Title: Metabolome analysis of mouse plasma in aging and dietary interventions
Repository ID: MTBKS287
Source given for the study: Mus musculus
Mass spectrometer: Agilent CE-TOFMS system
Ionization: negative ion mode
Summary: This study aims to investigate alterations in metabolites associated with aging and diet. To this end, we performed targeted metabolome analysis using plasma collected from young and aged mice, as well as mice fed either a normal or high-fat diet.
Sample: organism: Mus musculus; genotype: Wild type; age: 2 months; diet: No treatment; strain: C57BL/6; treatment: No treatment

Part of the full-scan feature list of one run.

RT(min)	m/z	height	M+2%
4.14	194.983	2.5e3	-
4.15	92.313	3.2e3	-
4.15	91.037	1.7e3	-
4.15	61.705	1.6e3	-
4.15	61.737	1.4e3	-
4.17	120.919	2.5e3	-
4.17	118.939	1.8e3	-
4.17	61.495	1.7e3	-
4.17	61.865	1.5e3	-
4.17	92.643	1.5e3	-
4.18	94.992	1.5e3	-
4.19	61.806	1.6e3	-
4.20	106.021	2.1e3	-
4.20	121.611	1.6e3	-
4.21	120.664	3.2e3	-
4.21	62.027	2.5e3	-
4.23	124.036	3.1e3	-
4.23	106.025	2.0e3	-
4.24	77.022	1.4e3	-
4.25	118.476	1.9e3	-
4.27	92.626	1.6e3	-
4.28	119.987	6.3e3	-
4.28	120.561	3.6e3	-
4.28	118.927	1.8e3	-
4.28	61.591	1.6e3	-
4.30	194.988	2.7e3	-
4.30	118.824	1.7e3	-
4.32	118.438	1.9e3	-
4.32	62.122	1.3e3	-
4.33	121.239	2.2e3	-
4.34	118.324	2.0e3	-
4.34	94.991	1.4e3	-
4.35	60.166	6.7e3	-
4.35	60.708	3.1e3	-
4.37	58.856	4.3e3	-
4.37	61.737	1.5e3	-
4.38	121.649	1.6e3	-
4.39	120.274	5.5e3	-
4.39	92.497	2.1e3	-
4.40	682.025	1.6e3	-
4.41	92.219	4.6e3	-
4.41	60.853	2.8e3	-
4.41	61.591	1.6e3	-
4.41	91.036	1.3e3	-
4.42	118.463	1.8e3	-
4.43	118.767	1.7e3	-
4.43	106.021	1.7e3	-
4.44	61.718	1.5e3	-
4.45	92.291	3.7e3	-
4.45	92.313	3.2e3	-
4.47	123.993	2.2e3	-
4.47	121.700	1.5e3	-
4.48	119.847	7.7e3	-
4.48	60.500	4.0e3	-
4.48	120.759	2.9e3	-
4.49	121.894	1.4e3	-
4.50	60.364	4.9e3	-
4.50	120.670	3.3e3	-
4.50	118.964	1.8e3	-
4.51	58.700	4.3e3	-
4.51	121.630	1.6e3	-
4.52	119.891	7.5e3	-
4.52	60.681	3.3e3	-
4.52	194.983	2.4e3	-
4.52	118.882	1.5e3	-
4.52	61.783	1.4e3	-
4.53	60.726	3.1e3	-
4.53	92.525	1.9e3	-
4.54	60.658	3.4e3	-
4.54	124.035	2.9e3	-
4.54	61.290	2.0e3	-
4.54	118.286	1.9e3	-
4.54	72.995	1.3e3	-
4.57	121.232	2.2e3	-
4.58	60.166	6.8e3	-
4.58	119.987	6.0e3	-
4.58	60.935	2.4e3	-
4.58	92.481	2.2e3	-
4.58	682.026	1.5e3	-
4.58	62.066	1.3e3	-
4.59	121.406	1.8e3	-
4.60	60.184	7.3e3	-
4.60	60.405	4.7e3	-
4.60	61.481	1.8e3	-
4.60	96.973	1.7e3	-
4.61	61.117	2.8e3	-
4.61	120.868	2.6e3	-
4.61	61.952	1.4e3	-
4.62	120.280	5.4e3	-
4.62	94.991	1.5e3	-
4.63	86.003	1.6e3	-
4.64	75.980	2.5e3	-
4.65	118.882	1.7e3	-
4.67	120.173	7.2e3	-
4.67	122.041	2.8e3	-
4.68	120.612	3.6e3	-
4.69	682.023	1.4e3	-
4.69	121.829	1.3e3	-
4.70	58.664	4.1e3	-
4.71	60.342	4.9e3	-
